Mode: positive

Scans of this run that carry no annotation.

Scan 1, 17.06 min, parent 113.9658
72.938(9999) 88.941(2457) 90.945(4152) 93.056(1440) 98.011(3051) 98.090(1186) 106.060(2203) 107.014(3134) 108.022(2627) 109.012(2541)

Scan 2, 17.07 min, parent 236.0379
97.009(1854) 125.004(2763) 125.045(1236) 136.951(2436) 143.976(1273) 153.954(2981) 155.977(2727) 169.970(1236) 171.952(1308) 176.984(9999) 177.007(2473) 177.011(2546) 177.984(1891) 189.872(1345) 193.026(2400) 194.996(4472) 196.003(2073) 212.018(1345)

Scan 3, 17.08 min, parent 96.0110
72.294(8212) 72.938(9999) 86.006(8930) 89.940(8568)

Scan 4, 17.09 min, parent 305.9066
113.060(3957) 214.885(1872) 215.902(4699) 217.900(1872) 226.894(9999) 227.901(2049) 235.893(1908) 253.884(3640) 253.899(2719) 253.904(2861) 254.889(6113) 255.882(2790) 258.886(2049) 262.908(1979) 276.873(1908) 276.895(3003) 282.882(8090) 284.884(3110)

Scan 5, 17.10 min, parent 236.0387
100.968(892) 108.962(1163) 125.002(2673) 125.961(1570) 132.994(1008) 136.952(1705) 136.962(1027) 148.991(950) 153.956(4108) 158.976(1008) 164.985(1666) 175.020(1570) 176.986(9999) 188.965(1047) 194.991(3352) 195.992(872) 219.030(1027) 226.893(1570)

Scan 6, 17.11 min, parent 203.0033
90.947(3620) 99.941(3435) 102.975(3803) 118.939(6689) 131.974(4355) 132.968(3313) 132.979(3313) 136.954(9999) 141.963(3803) 144.961(3005) 148.996(3435) 149.987(4785) 150.968(3681) 150.988(4294) 159.968(4050) 176.989(7543) 177.979(3313) 178.968(3557)

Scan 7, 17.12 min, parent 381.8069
215.901(4204) 215.923(1836) 219.015(1932) 226.892(9999) 243.851(1883) 254.882(1836) 271.876(3525) 280.859(3188) 295.919(2512) 299.816(1836) 301.818(2705) 301.841(2174) 302.820(3525) 323.009(1883) 330.828(2995) 354.808(2995) 356.812(2754) 359.814(2221)

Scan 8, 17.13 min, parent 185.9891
83.929(1337) 90.946(1337) 111.949(1337) 114.979(1428) 116.972(5068) 118.970(4331) 132.967(4746) 135.064(1383) 136.964(1428) 139.994(1383) 148.960(9999) 148.978(1337) 149.988(1383) 150.960(2766) 151.993(2580) 163.961(1428) 174.006(1337) 181.987(1337)

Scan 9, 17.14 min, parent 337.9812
208.885(2946) 213.885(4301) 215.902(2946) 217.874(2054) 226.895(9999) 243.897(2093) 244.899(2636) 252.907(2054) 253.880(2829) 272.859(2170) 274.840(1976) 276.894(2712) 277.884(2248) 292.872(2480) 294.913(2170) 296.931(2597) 297.918(2325) 298.868(2364)

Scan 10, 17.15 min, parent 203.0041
84.960(6723) 117.958(3908) 131.974(9999) 132.961(5117) 132.979(7587) 133.003(4079) 134.974(3391) 148.989(4655) 149.984(3391) 150.985(6147) 154.966(3620) 159.969(6264) 159.987(3506) 162.968(7070) 176.983(5288) 177.980(4711) 177.989(3735) 194.997(4367)

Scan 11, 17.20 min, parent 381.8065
180.892(3178) 215.900(9008) 225.885(4106) 226.889(9999) 254.890(6157) 268.939(3444) 271.875(3510) 289.841(3244) 298.874(9071) 298.942(3310) 299.951(3774) 301.814(7021) 314.814(3178) 319.826(4040) 354.814(5034) 356.820(3444) 361.857(4965) 381.806(6620)

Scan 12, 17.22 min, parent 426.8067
226.901(6186) 254.894(2313) 301.812(2085) 302.807(1726) 302.821(2116) 304.823(2442) 305.842(2019) 314.818(2932) 320.826(3257) 324.824(1857) 330.818(4462) 336.805(9643) 337.803(2313) 347.187(1726) 354.815(9999) 373.861(2247) 381.797(2019) 401.807(1954)

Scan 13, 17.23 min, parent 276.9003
132.996(624) 136.953(826) 148.989(1670) 149.023(1522) 153.955(1346) 158.974(1372) 174.990(624) 176.985(9999) 177.006(931) 177.981(640) 179.002(552) 194.996(3152) 195.019(529) 197.008(542) 200.001(889) 203.002(2005) 236.035(1676) 253.881(532)

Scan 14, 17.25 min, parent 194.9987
72.938(680) 89.038(793) 100.969(657) 102.949(431) 107.050(5693) 107.081(499) 131.976(862) 135.045(9999) 136.046(1520) 141.968(521) 141.979(431) 148.980(657) 150.961(816) 154.944(680) 162.957(680) 170.996(499) 172.042(680) 190.971(521)

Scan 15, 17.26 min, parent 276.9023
132.995(1302) 136.952(1197) 148.990(1479) 149.023(1039) 153.956(1623) 154.964(731) 158.975(1357) 166.999(680) 176.985(9999) 177.008(645) 178.997(776) 194.995(3908) 200.000(908) 203.001(2766) 204.004(674) 219.033(622) 221.012(754) 236.035(1854)

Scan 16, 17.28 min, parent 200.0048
84.962(1349) 100.969(3540) 108.957(1573) 113.966(4270) 130.967(1461) 131.975(9999) 133.021(1545) 136.957(5058) 138.997(2191) 148.976(2387) 148.990(2724) 149.986(4943) 153.958(1601) 159.969(6406) 165.975(1433) 177.982(3203) 180.980(2275) 194.997(1405)

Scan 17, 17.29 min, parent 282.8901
116.972(2910) 136.062(3181) 153.954(4545) 154.957(5180) 162.969(2910) 193.986(3274) 196.998(3545) 197.011(5092) 198.898(4272) 224.881(4636) 226.894(9999) 227.898(2910) 236.880(7001) 238.072(3181) 253.882(4909) 254.888(3545) 257.875(5546) 259.879(3454)

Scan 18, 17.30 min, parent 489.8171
226.896(7265) 254.887(2666) 268.861(2267) 282.895(2267) 301.804(3000) 336.872(2199) 346.934(2400) 354.811(4799) 364.917(2333) 365.205(3066) 377.778(2199) 381.798(3132) 406.839(2199) 411.808(3601) 436.880(2333) 446.807(5131) 471.854(2734) 489.814(9999)

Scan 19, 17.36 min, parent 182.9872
90.948(1760) 102.956(2159) 113.963(5878) 115.977(2440) 116.970(4880) 118.955(1720) 131.975(9999) 132.968(3640) 132.980(1880) 143.972(1360) 147.974(1639) 148.976(4480) 149.976(3440) 150.959(2080) 159.972(6401) 164.950(1960) 172.006(1520) 177.983(2040)

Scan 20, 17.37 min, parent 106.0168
72.937(9374) 75.936(7187) 90.947(9374) 96.007(3750) 104.033(9999)

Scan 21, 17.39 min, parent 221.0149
135.949(2544) 135.970(1118) 136.953(7436) 148.989(921) 149.998(1294) 153.958(9999) 159.969(2676) 162.972(2062) 163.040(1206) 163.970(1075) 165.061(1754) 167.975(1031) 177.983(2676) 178.123(1754) 178.970(2280) 179.005(1031) 194.995(1996) 196.000(1250)

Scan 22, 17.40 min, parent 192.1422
81.037(1730) 90.902(2378) 90.907(2486) 105.065(2649) 105.073(3298) 107.050(9999) 107.061(3513) 108.961(1405) 118.925(1297) 125.004(1405) 133.065(2054) 135.048(5029) 135.060(2649) 137.035(1838) 148.983(1676) 150.969(1730) 160.051(1946) 161.110(1405)

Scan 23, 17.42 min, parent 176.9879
97.007(2241) 102.945(5605) 117.071(2673) 118.947(2500) 125.011(2156) 132.969(2500) 132.992(6552) 133.992(4138) 135.977(2673) 136.969(2156) 136.991(2156) 139.053(2844) 146.974(2673) 147.994(4741) 148.989(9999) 156.010(2328) 167.974(2932) 167.994(2241)

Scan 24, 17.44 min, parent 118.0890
87.903(940) 88.947(598) 97.916(228) 99.944(627) 99.951(598) 102.952(1567) 108.964(769) 111.985(655) 113.961(769) 113.973(541) 118.086(9999)

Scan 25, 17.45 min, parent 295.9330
141.064(2230) 149.069(2539) 186.951(2614) 198.900(3691) 214.949(4846) 215.896(3615) 221.116(2384) 226.887(3845) 230.945(2384) 231.930(2539) 239.107(2461) 252.901(3230) 253.879(9999) 253.957(4384) 264.152(2846) 272.869(2307) 276.872(3383) 280.895(2614)

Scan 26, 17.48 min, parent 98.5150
83.702(1147) 88.087(2458) 88.321(2951) 96.010(9999) 96.694(1639)

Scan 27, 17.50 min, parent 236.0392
90.950(1086) 125.003(1571) 132.998(851) 134.959(866) 135.972(1924) 148.991(1086) 151.961(807) 153.956(3025) 154.965(1160) 158.975(866) 160.973(925) 174.985(720) 176.985(9999) 177.987(1703) 178.975(822) 192.999(749) 193.987(749) 219.029(749)

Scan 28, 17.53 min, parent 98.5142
86.937(3867) 87.005(9999) 90.942(4665) 90.950(6264) 92.947(3200)

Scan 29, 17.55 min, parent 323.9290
74.935(2040) 168.982(2566) 188.918(2368) 198.897(4934) 213.981(2040) 215.901(9999) 218.904(2040) 225.876(2040) 226.900(9208) 235.913(2302) 243.891(2566) 251.866(2171) 251.902(4343) 253.879(4079) 253.894(3288) 274.876(2106) 276.884(2566) 280.870(3552)

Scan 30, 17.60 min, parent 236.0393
106.989(979) 117.959(1125) 118.944(1312) 132.993(1500) 136.957(1229) 148.030(1250) 148.991(1104) 153.957(1771) 158.971(1813) 162.970(1645) 176.984(9999) 177.011(3750) 177.988(1125) 179.001(1188) 193.030(1666) 193.986(1792) 194.996(6332) 196.000(1333)

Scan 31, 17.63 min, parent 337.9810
84.962(1976) 89.061(2093) 183.927(2093) 191.011(1919) 215.900(9999) 224.895(2209) 225.885(3430) 226.893(9418) 236.885(3838) 252.886(4301) 254.898(4768) 266.934(3662) 272.858(3720) 278.936(2035) 280.872(2093) 295.928(2790) 296.905(2617) 308.857(2267)

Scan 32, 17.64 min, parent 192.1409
90.908(1455) 94.069(1152) 97.007(1999) 107.049(1878) 118.942(1697) 120.962(1333) 124.999(4060) 133.065(1455) 135.044(9999) 135.059(1515) 137.041(3635) 138.064(1515) 154.967(1212) 164.988(3029) 171.026(1515) 176.138(1999) 179.000(1091) 182.994(1999)

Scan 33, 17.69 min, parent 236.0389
88.968(784) 118.989(767) 125.004(1394) 132.997(1830) 148.992(1620) 153.956(1950) 158.976(1603) 161.984(767) 175.005(993) 176.985(9999) 177.990(1045) 178.000(958) 178.976(993) 191.002(1603) 193.029(1167) 194.996(4355) 195.015(871) 200.000(697)

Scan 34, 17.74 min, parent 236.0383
118.944(1743) 125.003(4599) 125.963(1404) 136.953(2058) 136.957(2203) 148.989(2252) 153.957(2541) 154.965(1767) 156.010(1307) 165.967(1356) 175.020(2033) 176.987(9999) 177.984(1839) 179.005(1283) 193.030(2276) 193.987(2494) 194.997(2082) 200.002(3342)

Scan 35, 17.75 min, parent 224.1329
77.043(1194) 78.049(1555) 81.046(889) 89.044(944) 91.054(8276) 93.067(4528) 94.070(861) 95.048(861) 97.012(1278) 103.051(1555) 105.045(833) 121.064(3249) 121.073(3554) 149.023(1694) 163.102(1000) 165.052(9999) 203.942(833) 224.130(6498)

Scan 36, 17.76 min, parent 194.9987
93.057(1150) 97.004(1600) 103.958(1200) 107.052(9701) 117.962(1500) 120.957(1700) 125.002(950) 131.949(1300) 134.055(1050) 135.046(9999) 135.948(1500) 138.075(1300) 147.976(1250) 164.996(1200) 165.029(1250) 172.052(1550) 176.071(1100) 190.956(1250)

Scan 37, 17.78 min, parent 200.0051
80.945(1285) 90.956(1205) 113.966(3012) 122.979(1285) 131.975(5219) 132.998(1606) 136.954(3535) 140.035(1245) 141.958(2008) 148.977(3735) 148.993(3693) 154.965(1847) 159.971(9999) 160.964(1366) 173.981(1445) 176.986(5380) 177.982(6865) 180.977(1485)

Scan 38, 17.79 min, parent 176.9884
100.969(2313) 106.065(2015) 114.985(2015) 118.950(2462) 118.989(2387) 125.009(2313) 125.961(2462) 131.976(1567) 132.959(2761) 132.996(2015) 135.971(1791) 137.037(9999) 140.164(1567) 146.996(1567) 148.995(1642) 153.957(3657) 165.039(1418) 167.998(1791)

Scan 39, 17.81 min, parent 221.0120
79.055(3359) 89.940(2480) 90.955(3840) 91.053(2639) 107.049(2480) 118.945(6718) 118.954(5278) 123.947(2639) 135.942(7358) 136.953(8637) 145.942(2639) 153.955(9999) 153.980(2480) 154.964(6401) 158.956(2639) 162.970(6161) 176.978(6161) 177.982(9281)

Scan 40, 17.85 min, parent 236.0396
102.968(994) 125.002(740) 135.945(2071) 135.968(1205) 136.954(1586) 143.011(698) 145.968(740) 147.980(1078) 148.989(1374) 153.955(1565) 154.960(1078) 176.984(9999) 177.986(761) 178.994(2409) 194.997(4250) 195.031(719) 210.982(1036) 219.031(1247)

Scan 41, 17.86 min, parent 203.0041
90.946(1958) 104.961(2588) 118.940(3845) 126.086(2237) 131.975(8813) 132.996(6293) 136.952(3427) 141.964(2378) 149.998(2517) 150.957(2098) 159.966(9999) 163.969(1958) 166.026(1958) 176.986(3427) 177.982(2656) 184.968(2588) 187.974(2168) 189.031(1958)

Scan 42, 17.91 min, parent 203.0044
90.946(3156) 113.968(3772) 115.000(3596) 119.951(3508) 126.970(3156) 136.954(4384) 142.969(2807) 146.983(2807) 148.970(2632) 148.990(4384) 154.971(2895) 159.971(3332) 164.958(2719) 164.986(4912) 176.987(9999) 177.975(5351) 177.992(2719) 178.061(2983)

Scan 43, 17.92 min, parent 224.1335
79.053(2368) 91.055(2434) 91.063(1053) 93.069(6679) 93.090(1086) 103.049(1644) 121.067(4440) 121.088(1382) 123.035(1118) 135.043(1875) 152.988(1316) 155.978(1677) 163.979(1316) 165.054(7695) 165.071(1217) 167.069(1184) 222.116(1118) 224.129(9999)

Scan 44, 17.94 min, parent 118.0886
72.034(254) 84.936(507) 90.950(613) 104.898(275) 106.946(465) 111.981(719) 113.903(148) 118.086(9999)

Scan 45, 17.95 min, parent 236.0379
100.969(914) 117.960(995) 120.957(914) 125.003(3332) 134.975(941) 148.990(2446) 153.956(5082) 162.965(2285) 163.961(968) 176.987(9999) 180.997(941) 193.989(1747) 194.994(5590) 195.018(1827) 195.043(1559) 196.002(995) 199.998(1666) 212.950(914)

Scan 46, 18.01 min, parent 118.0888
71.945(318) 84.068(345) 90.947(796) 95.050(663) 108.958(796) 111.983(743) 112.990(743) 118.088(9999)

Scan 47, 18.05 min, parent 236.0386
90.904(942) 114.988(893) 125.004(2270) 130.993(870) 134.972(1763) 148.989(1932) 152.998(1545) 153.954(1545) 154.963(1328) 158.975(2077) 174.998(918) 176.985(9999) 177.006(1666) 193.000(1063) 193.028(1715) 194.996(5239) 195.022(1473) 200.003(2198)

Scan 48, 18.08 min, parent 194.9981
93.034(1606) 107.050(3869) 108.021(2116) 110.073(1460) 110.089(1387) 135.045(9999) 135.059(2263) 138.066(1970) 148.006(1898) 148.112(2190) 151.063(1167) 152.975(1898) 153.957(1678) 167.130(2263) 172.979(1313) 176.069(1752) 178.125(1533) 188.925(4306)

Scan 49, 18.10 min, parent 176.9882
91.947(2719) 101.064(702) 106.998(2280) 118.947(2456) 123.045(2807) 125.006(1578) 133.993(2983) 136.955(2719) 137.038(9999) 148.987(2719) 149.038(1930) 149.992(3071) 160.099(3071) 167.051(2719) 176.985(2456)

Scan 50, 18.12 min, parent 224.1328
77.039(1760) 91.057(6445) 93.069(4331) 93.078(4506) 105.044(1162) 108.913(1056) 120.053(1232) 121.065(5141) 121.074(1902) 132.962(1162) 137.940(1091) 138.979(1373) 149.024(1936) 165.056(9999) 166.075(1232) 179.006(1232) 206.084(1091) 224.133(6899)

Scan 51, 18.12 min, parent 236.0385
114.984(1485) 125.004(3498) 135.947(1269) 139.028(1022) 146.980(1393) 148.991(3313) 153.949(1981) 158.973(2136) 163.981(1517) 165.992(1083) 175.019(4582) 176.987(9999) 179.027(1207) 180.976(2878) 180.999(1950) 193.027(3220) 193.037(1795) 194.995(3838)

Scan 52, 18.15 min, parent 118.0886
98.871(252) 107.022(440) 115.982(912) 118.090(9999)

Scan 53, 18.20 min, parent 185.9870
84.959(2385) 89.941(1926) 95.068(2477) 98.982(2293) 104.948(2661) 113.961(3027) 115.961(2751) 116.975(9999) 117.989(2661) 132.964(5869) 132.987(2018) 146.994(2934) 148.974(1926) 156.099(2110) 156.996(2751) 162.977(2568) 177.974(2844) 184.170(2110)

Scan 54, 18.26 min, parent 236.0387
90.947(1476) 106.992(992) 108.964(942) 125.003(3562) 125.017(1349) 125.960(1577) 132.991(1171) 135.952(1603) 136.954(2189) 147.027(942) 148.988(1908) 149.041(916) 153.955(2697) 153.972(916) 175.990(1094) 176.986(9999) 193.028(3664) 194.999(4936)

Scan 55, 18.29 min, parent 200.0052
84.957(2158) 91.956(2158) 98.063(2086) 113.965(9999) 115.964(2158) 125.004(2446) 128.064(2230) 128.954(2230) 131.971(6547) 146.970(2230) 147.972(2590) 148.988(6044) 151.006(2158) 155.977(2230) 159.966(3884) 160.972(2230) 177.977(2805) 194.996(3813)

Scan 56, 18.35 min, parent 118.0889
102.058(756) 105.041(814) 107.019(843) 108.960(407) 110.001(349) 110.960(552) 111.986(552) 113.965(843) 116.060(581) 118.087(9999)

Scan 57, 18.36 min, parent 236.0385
90.949(2671) 103.070(1300) 125.004(5414) 132.996(1516) 135.969(2021) 137.041(1227) 152.994(2021) 153.956(5053) 158.975(1263) 161.990(1407) 174.989(1516) 175.019(1841) 176.984(9999) 177.002(2925) 178.986(1841) 193.025(3176) 194.993(4692) 218.173(1263)

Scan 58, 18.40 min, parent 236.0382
97.010(1111) 120.967(975) 123.988(1193) 125.003(2032) 135.970(2086) 136.954(3686) 136.978(975) 149.006(1463) 149.021(1301) 153.956(2602) 176.987(9999) 177.002(1382) 177.976(1437) 177.986(1273) 193.029(2519) 194.990(2168) 199.994(1734) 204.008(1246)

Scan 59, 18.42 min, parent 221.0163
90.056(2834) 118.927(2284) 118.943(4487) 133.999(3701) 135.944(2204) 135.955(2597) 136.953(9604) 144.949(2284) 149.026(2284) 151.984(2597) 154.964(9999) 162.977(2284) 177.984(5512) 178.994(2204) 183.995(2441) 186.117(2284) 191.977(2284) 195.011(2912)

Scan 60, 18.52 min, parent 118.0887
90.923(541) 105.041(975) 106.046(361) 107.022(253) 111.955(541) 111.980(830) 113.963(1949) 114.045(541) 115.010(650) 118.085(9999)

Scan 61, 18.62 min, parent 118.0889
89.934(537) 89.970(367) 93.937(734) 105.041(706) 108.032(819) 114.045(339) 118.087(9999)

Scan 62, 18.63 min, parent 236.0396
90.946(1011) 125.004(3786) 125.025(1127) 132.994(1676) 135.970(1676) 148.017(1705) 153.000(1243) 153.952(1618) 153.978(1473) 154.963(1416) 163.977(1156) 175.002(1127) 176.987(9999) 177.005(2573) 177.025(1098) 179.005(1329) 194.995(4624) 208.040(1069)

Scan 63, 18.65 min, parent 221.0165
115.005(2221) 135.946(5834) 136.942(2430) 136.955(9999) 148.989(2500) 153.956(5414) 153.964(5556) 154.966(4721) 159.989(2221) 162.992(4653) 163.969(2221) 168.979(2430) 173.993(3818) 177.988(2568) 179.002(5624) 180.978(2221) 193.009(2430) 210.998(2361)

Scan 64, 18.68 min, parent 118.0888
79.873(152) 96.962(787) 105.039(710) 113.110(330) 113.965(1498) 115.972(736) 118.087(9999)

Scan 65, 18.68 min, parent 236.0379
102.946(1030) 108.961(2690) 118.945(1727) 125.002(6479) 125.028(1395) 133.928(1229) 135.972(2756) 148.992(1395) 153.957(3686) 158.006(1362) 165.031(1030) 176.985(9999) 177.992(1495) 180.009(1030) 192.973(1196) 193.029(1362) 194.995(1329) 195.037(1063)

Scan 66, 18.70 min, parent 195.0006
91.947(1473) 97.006(1550) 107.048(6821) 117.969(2170) 125.006(1938) 132.964(1705) 133.962(2170) 135.044(9999) 135.075(2480) 138.066(2248) 138.075(2480) 146.042(1860) 146.941(2403) 148.996(1938) 153.959(2790) 156.980(1938) 176.982(2403) 178.980(2712)

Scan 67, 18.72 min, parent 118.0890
101.063(946) 102.944(608) 105.047(1791) 106.039(1284) 112.046(912) 113.963(1621) 118.086(9999)

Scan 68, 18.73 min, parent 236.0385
106.992(1842) 125.003(3044) 125.963(3008) 132.998(2668) 135.949(2180) 136.954(4887) 148.990(2406) 152.998(1918) 155.074(1316) 158.973(2256) 163.979(1354) 175.998(1428) 176.985(9999) 179.001(2030) 193.032(1954) 194.994(6952) 195.017(2068) 218.007(2180)

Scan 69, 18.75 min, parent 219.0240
100.970(2881) 132.993(7358) 135.940(2561) 135.947(1720) 136.953(5000) 148.988(7240) 154.964(1880) 159.967(2759) 162.968(1760) 164.974(1600) 168.968(1479) 176.987(9999) 177.981(2080) 178.999(3960) 180.981(2839) 180.990(1479) 194.998(2719) 195.019(2080)

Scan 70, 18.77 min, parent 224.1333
90.975(1195) 91.055(4143) 91.064(3069) 93.071(6493) 102.047(1315) 103.053(1434) 108.111(1355) 109.073(1195) 119.050(1195) 119.067(1315) 121.066(4582) 133.990(1315) 165.054(9521) 165.067(1593) 166.055(1872) 193.952(1434) 199.057(1235) 224.131(9999)

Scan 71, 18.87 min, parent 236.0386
106.996(2221) 125.007(5912) 125.959(2539) 132.995(2063) 134.989(2063) 136.947(1706) 148.989(2459) 149.024(1627) 152.999(3215) 158.980(1666) 175.017(2103) 175.036(2500) 176.966(1745) 176.985(9999) 178.999(2697) 194.999(6625) 195.993(1507) 197.013(1507)

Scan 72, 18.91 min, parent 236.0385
125.004(5917) 125.018(845) 135.077(962) 144.099(1020) 147.009(904) 148.987(933) 150.965(904) 158.978(1428) 163.977(1604) 168.976(933) 176.985(9999) 177.990(1283) 178.989(1516) 180.983(1224) 193.033(2245) 194.999(3352) 195.024(1575) 211.946(1050)

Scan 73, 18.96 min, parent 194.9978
77.039(1974) 107.060(2697) 110.073(1974) 110.144(1578) 120.944(2040) 134.964(987) 135.045(9999) 135.100(658) 141.070(658) 148.811(592) 150.099(526) 153.020(1710) 155.082(1578) 179.013(1908) 185.821(724)

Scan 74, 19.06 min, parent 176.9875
86.953(1027) 90.907(1369) 107.055(2261) 114.987(1849) 117.959(959) 124.042(1918) 124.946(2192) 125.005(3903) 136.955(1849) 137.042(9999) 146.972(1712) 151.125(1918) 152.995(1506) 154.965(2261)
